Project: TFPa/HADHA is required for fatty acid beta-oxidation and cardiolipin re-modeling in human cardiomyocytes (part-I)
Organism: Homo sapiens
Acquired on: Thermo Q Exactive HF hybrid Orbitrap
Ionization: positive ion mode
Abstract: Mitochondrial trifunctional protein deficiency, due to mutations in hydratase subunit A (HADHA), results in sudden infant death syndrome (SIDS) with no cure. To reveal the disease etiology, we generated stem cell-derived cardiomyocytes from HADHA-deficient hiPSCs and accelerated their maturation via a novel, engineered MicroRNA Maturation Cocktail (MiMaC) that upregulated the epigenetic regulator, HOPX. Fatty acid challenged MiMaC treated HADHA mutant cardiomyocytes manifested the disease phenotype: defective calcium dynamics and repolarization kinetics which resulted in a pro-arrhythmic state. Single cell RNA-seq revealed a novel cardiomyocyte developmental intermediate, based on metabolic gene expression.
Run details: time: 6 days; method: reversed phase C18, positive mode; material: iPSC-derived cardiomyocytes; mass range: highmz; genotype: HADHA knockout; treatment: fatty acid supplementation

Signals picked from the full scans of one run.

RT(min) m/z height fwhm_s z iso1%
4.47 1767.965 3.9e4 3 - -
4.47 1630.043 3.9e4 1 1 102
4.47 1266.292 3.9e4 2 - -
4.47 1583.589 3.8e4 2 - -
4.47 1295.777 3.7e4 2 - -
4.48 1667.058 8.3e4 2 1 69
4.48 1218.323 6.6e4 1 2 110
4.48 1252.779 6.3e4 2 2 79
4.48 1391.027 5.0e4 3 2 112
4.48 1590.035 5.0e4 4 - -
4.48 1264.283 4.9e4 3 2 96
4.48 1392.533 4.5e4 3 - -
4.48 1966.844 4.4e4 3 - -
4.48 1222.297 4.4e4 3 - -
4.48 1732.999 4.4e4 2 - -
4.48 1209.794 4.3e4 3 2 96
4.48 1232.283 4.2e4 2 1 73
4.48 1690.986 4.2e4 3 - -
4.48 1733.972 4.1e4 4 1 103
4.48 1990.845 4.1e4 3 - -
4.48 1713.981 4.0e4 4 - -
4.48 1280.763 3.9e4 3 2 96
4.48 1707.030 3.8e4 3 1 125
4.48 1771.971 3.7e4 3 1 82
4.48 1962.862 3.7e4 1 - -
4.48 1716.992 4.6e4 3 1 107
4.48 1234.794 4.2e4 2 2 143
4.48 1622.564 4.0e4 2 2 226
4.48 1693.050 3.9e4 3 1 114
4.48 1287.287 3.9e4 2 - -
4.48 1604.576 3.9e4 1 1 83
4.48 1969.840 3.7e4 2 1 97
4.48 1512.102 3.3e5 3 1 95
4.48 1639.077 1.1e5 3 1 95
4.48 1627.094 1.0e5 3 1 72
4.48 1611.101 9.4e4 2 - -
4.48 1689.079 8.9e4 2 1 111
4.48 1602.086 8.8e4 3 - -
4.48 1662.067 8.5e4 3 1 151
4.48 1340.899 7.9e4 2 2 143
